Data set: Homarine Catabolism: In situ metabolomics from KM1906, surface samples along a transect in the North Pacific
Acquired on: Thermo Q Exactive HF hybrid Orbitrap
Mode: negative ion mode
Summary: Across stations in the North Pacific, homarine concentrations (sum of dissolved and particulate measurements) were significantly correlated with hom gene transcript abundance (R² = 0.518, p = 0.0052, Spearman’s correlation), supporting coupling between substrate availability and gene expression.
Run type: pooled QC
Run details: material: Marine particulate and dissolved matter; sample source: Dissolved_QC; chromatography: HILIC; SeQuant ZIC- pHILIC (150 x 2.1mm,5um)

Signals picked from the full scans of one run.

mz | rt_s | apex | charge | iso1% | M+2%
109.040 | 868 | 5.4e5 | 1 | 7 | -
83.024 | 869 | 4.4e5 | - | - | -
172.957 | 871 | 3.6e6 | - | - | -
61.987 | 871 | 1.8e6 | - | - | -
95.979 | 871 | 8.8e5 | - | - | -
189.040 | 876 | 5.6e5 | - | - | -
232.925 | 877 | 7.7e5 | - | - | -
61.996 | 878 | 5.6e5 | - | - | -
154.947 | 882 | 1.4e6 | - | - | -
175.024 | 884 | 4.1e5 | - | - | -
173.957 | 885 | 3.6e5 | - | - | -
106.040 | 888 | 1.8e6 | - | - | -
107.035 | 888 | 7.5e5 | - | - | -
145.051 | 888 | 3.4e5 | - | - | -
61.987 | 892 | 1.8e6 | - | - | -
195.992 | 895 | 2.8e5 | - | - | -
61.987 | 896 | 1.6e6 | - | - | -
318.848 | 896 | 3.9e5 | - | - | -
240.871 | 897 | 8.3e5 | - | - | -
239.871 | 898 | 3.6e5 | - | - | -
390.833 | 898 | 2.8e5 | - | - | -
238.870 | 899 | 6.6e5 | - | - | -
316.848 | 899 | 2.8e5 | - | - | -
237.871 | 900 | 5.8e5 | - | - | -
234.872 | 900 | 5.6e5 | - | - | -
242.873 | 900 | 3.6e5 | - | - | -
236.870 | 900 | 3.5e5 | - | - | -
312.857 | 900 | 3.3e5 | - | - | -
61.987 | 902 | 1.6e6 | - | - | -
96.976 | 902 | 5.8e5 | - | - | -
117.018 | 908 | 4.8e5 | - | - | -
83.024 | 912 | 4.3e5 | - | - | -
116.928 | 915 | 3.1e6 | - | - | -
195.905 | 916 | 7.9e5 | - | - | -
194.905 | 917 | 4.8e6 | - | - | -
106.040 | 919 | 1.9e6 | - | - | -
61.987 | 919 | 1.6e6 | - | - | -
96.976 | 919 | 6.0e5 | - | - | -
145.051 | 919 | 3.3e5 | - | - | -
192.911 | 919 | 2.9e5 | - | - | -
96.959 | 920 | 9.3e5 | - | - | -
61.987 | 922 | 1.5e6 | - | - | -
154.947 | 924 | 9.3e5 | - | - | -
96.976 | 929 | 5.1e5 | - | - | -
96.959 | 930 | 9.9e5 | - | - | -
272.884 | 935 | 1.7e6 | - | - | -
273.883 | 935 | 3.8e5 | - | - | -
350.861 | 935 | 3.2e5 | - | - | -
96.959 | 937 | 8.8e5 | - | - | -
96.976 | 937 | 5.3e5 | - | - | -
117.928 | 938 | 3.5e5 | - | - | -
61.987 | 943 | 1.4e6 | - | - | -
106.040 | 946 | 2.4e6 | - | - | -
107.035 | 946 | 7.7e5 | - | - | -
109.040 | 946 | 6.9e5 | - | - | -
132.056 | 946 | 5.5e5 | - | - | -
91.029 | 946 | 3.7e5 | - | - | -
145.051 | 946 | 3.1e5 | - | - | -
96.959 | 952 | 8.7e5 | - | - | -
91.021 | 956 | 2.9e5 | - | - | -
80.964 | 957 | 5.6e5 | - | - | -
96.959 | 958 | 9.2e5 | - | - | -
109.941 | 960 | 3.3e5 | - | - | -
61.987 | 968 | 1.5e6 | - | - | -
209.009 | 968 | 1.0e6 | 1 | 13 | -
88.987 | 968 | 7.0e5 | - | - | -
165.019 | 969 | 5.3e5 | - | - | -
106.040 | 970 | 2.1e6 | - | - | -
83.024 | 970 | 4.3e5 | - | - | -
117.928 | 973 | 3.3e5 | - | - | -
88.987 | 975 | 5.7e5 | - | - | -
96.976 | 976 | 5.3e5 | - | - | -
61.987 | 977 | 1.4e6 | - | - | -
61.996 | 977 | 6.4e5 | - | - | -
96.976 | 981 | 5.2e5 | - | - | -
96.959 | 988 | 7.5e5 | - | - | -
61.987 | 990 | 1.3e6 | - | - | -
96.976 | 995 | 5.0e5 | - | - | -
88.987 | 998 | 5.6e5 | - | - | -
91.021 | 998 | 2.8e5 | - | - | -
61.987 | 1000 | 1.3e6 | - | - | -
96.959 | 1003 | 8.2e5 | - | - | -
96.976 | 1003 | 5.2e5 | - | - | -
106.040 | 1005 | 4.8e6 | 1 | 6 | -
107.035 | 1005 | 2.3e6 | - | - | -
109.040 | 1005 | 1.2e6 | - | - | -
132.056 | 1005 | 1.2e6 | 1 | 13 | -
145.051 | 1005 | 9.1e5 | - | - | -
91.029 | 1005 | 7.7e5 | - | - | -
131.035 | 1005 | 6.6e5 | - | - | -
121.051 | 1005 | 5.8e5 | - | - | -
118.040 | 1005 | 5.5e5 | - | - | -
148.051 | 1005 | 4.9e5 | - | - | -
120.056 | 1005 | 4.9e5 | - | - | -
157.051 | 1005 | 4.5e5 | - | - | -
134.035 | 1005 | 4.5e5 | - | - | -
163.062 | 1005 | 4.4e5 | - | - | -
105.045 | 1005 | 4.3e5 | - | - | -
130.040 | 1005 | 4.2e5 | - | - | -
171.067 | 1005 | 4.1e5 | - | - | -
122.035 | 1005 | 4.1e5 | - | - | -
136.051 | 1005 | 4.0e5 | - | - | -
159.067 | 1005 | 4.0e5 | - | - | -
150.066 | 1005 | 3.5e5 | - | - | -
175.062 | 1005 | 3.4e5 | - | - | -
133.051 | 1005 | 3.2e5 | - | - | -
186.078 | 1005 | 2.9e5 | - | - | -
90.009 | 1005 | 2.8e5 | - | - | -
116.928 | 1009 | 9.1e5 | - | - | -
61.987 | 1014 | 1.5e6 | - | - | -
196.976 | 1014 | 1.4e6 | 1 | 5 | 7
83.024 | 1016 | 7.8e5 | 1 | 6 | -
68.013 | 1016 | 4.2e5 | - | - | -
92.024 | 1016 | 3.6e5 | - | - | -
65.013 | 1016 | 3.2e5 | - | - | -
82.029 | 1016 | 3.2e5 | - | - | -
66.009 | 1016 | 3.0e5 | - | - | -
96.976 | 1017 | 5.4e5 | - | - | -
136.051 | 1021 | 3.0e5 | - | - | -
83.024 | 1022 | 8.1e5 | - | - | -
131.035 | 1023 | 3.2e5 | - | - | -
130.040 | 1024 | 2.8e5 | - | - | -
184.937 | 1026 | 3.2e5 | - | - | -
61.987 | 1028 | 1.2e6 | - | - | -
95.979 | 1028 | 8.1e5 | - | - | -
96.959 | 1028 | 7.6e5 | - | - | -
116.927 | 1033 | 7.5e5 | - | - | -
61.987 | 1034 | 1.4e6 | - | - | -
61.001 | 1036 | 3.0e5 | - | - | -
95.979 | 1038 | 8.0e5 | - | - | -
96.976 | 1039 | 5.4e5 | - | - | -
115.075 | 1039 | 3.7e5 | - | - | -
96.959 | 1042 | 7.9e5 | - | - | -
136.051 | 1042 | 3.9e5 | - | - | -
157.051 | 1042 | 3.1e5 | - | - | -
88.987 | 1045 | 6.0e5 | - | - | -
96.959 | 1046 | 9.6e5 | - | - | -
118.941 | 1047 | 6.0e5 | - | - | -
61.987 | 1050 | 1.3e6 | - | - | -
109.941 | 1052 | 4.6e5 | - | - | -
61.996 | 1053 | 6.8e5 | - | - | -
118.941 | 1055 | 2.1e6 | 1 | 3 | -
158.925 | 1055 | 1.9e6 | - | - | -
238.892 | 1055 | 3.0e7 | 1 | 0 | 2
96.959 | 1055 | 2.1e6 | - | - | -
260.874 | 1055 | 1.6e6 | - | - | -
394.847 | 1055 | 8.0e5 | 1 | 10 | -
78.958 | 1055 | 5.9e5 | - | - | -
316.869 | 1055 | 4.8e5 | - | - | -
376.836 | 1055 | 3.0e5 | - | - | -
282.856 | 1056 | 4.2e5 | - | - | -
135.944 | 1059 | 5.7e6 | - | - | -
137.940 | 1059 | 2.1e6 | 1 | 4 | 17
88.987 | 1061 | 5.2e5 | - | - | -
162.955 | 1062 | 3.9e5 | - | - | -
134.035 | 1064 | 2.9e5 | - | - | -
394.975 | 1065 | 3.5e5 | - | - | -
204.989 | 1066 | 4.2e5 | 2 | 17 | -
145.051 | 1067 | 4.2e5 | - | - | -
329.031 | 1070 | 3.8e5 | - | - | -
96.976 | 1071 | 5.7e5 | - | - | -
121.051 | 1072 | 3.3e5 | - | - | -
130.040 | 1072 | 3.2e5 | - | - | -
131.035 | 1072 | 3.0e5 | - | - | -
107.035 | 1075 | 1.1e6 | 1 | 3 | -
88.987 | 1076 | 6.0e5 | - | - | -
61.987 | 1077 | 1.3e6 | - | - | -
96.976 | 1079 | 5.5e5 | - | - | -
96.959 | 1084 | 7.2e5 | - | - | -
122.035 | 1085 | 2.9e5 | - | - | -
61.996 | 1090 | 6.0e5 | - | - | -
318.858 | 1090 | 5.9e5 | - | - | -
131.035 | 1090 | 4.0e5 | - | - | -
96.959 | 1091 | 7.4e5 | - | - | -
116.927 | 1092 | 5.9e5 | - | - | -
61.996 | 1096 | 5.5e5 | - | - | -
96.976 | 1096 | 5.0e5 | - | - | -
154.947 | 1098 | 1.2e6 | - | - | -
88.987 | 1099 | 6.6e5 | - | - | -
61.987 | 1101 | 1.4e6 | - | - | -
109.040 | 1106 | 1.1e6 | - | - | -
91.029 | 1106 | 6.6e5 | - | - | -
61.996 | 1107 | 5.9e5 | - | - | -
61.987 | 1108 | 1.5e6 | - | - | -
88.987 | 1110 | 6.5e5 | - | - | -
80.964 | 1116 | 5.8e5 | - | - | -
109.040 | 1118 | 1.3e6 | - | - | -
83.024 | 1118 | 9.9e5 | - | - | -
91.029 | 1118 | 8.1e5 | - | - | -
88.987 | 1118 | 6.7e5 | - | - | -
136.051 | 1118 | 5.4e5 | - | - | -
148.051 | 1118 | 5.1e5 | - | - | -
82.029 | 1118 | 4.1e5 | - | - | -
159.067 | 1118 | 3.0e5 | - | - | -
96.976 | 1119 | 6.2e5 | - | - | -
145.051 | 1121 | 5.8e5 | - | - | -
118.040 | 1122 | 3.0e5 | - | - | -
107.035 | 1123 | 1.4e6 | 1 | 5 | -
109.040 | 1123 | 1.2e6 | - | - | -
132.056 | 1123 | 8.8e5 | - | - | -
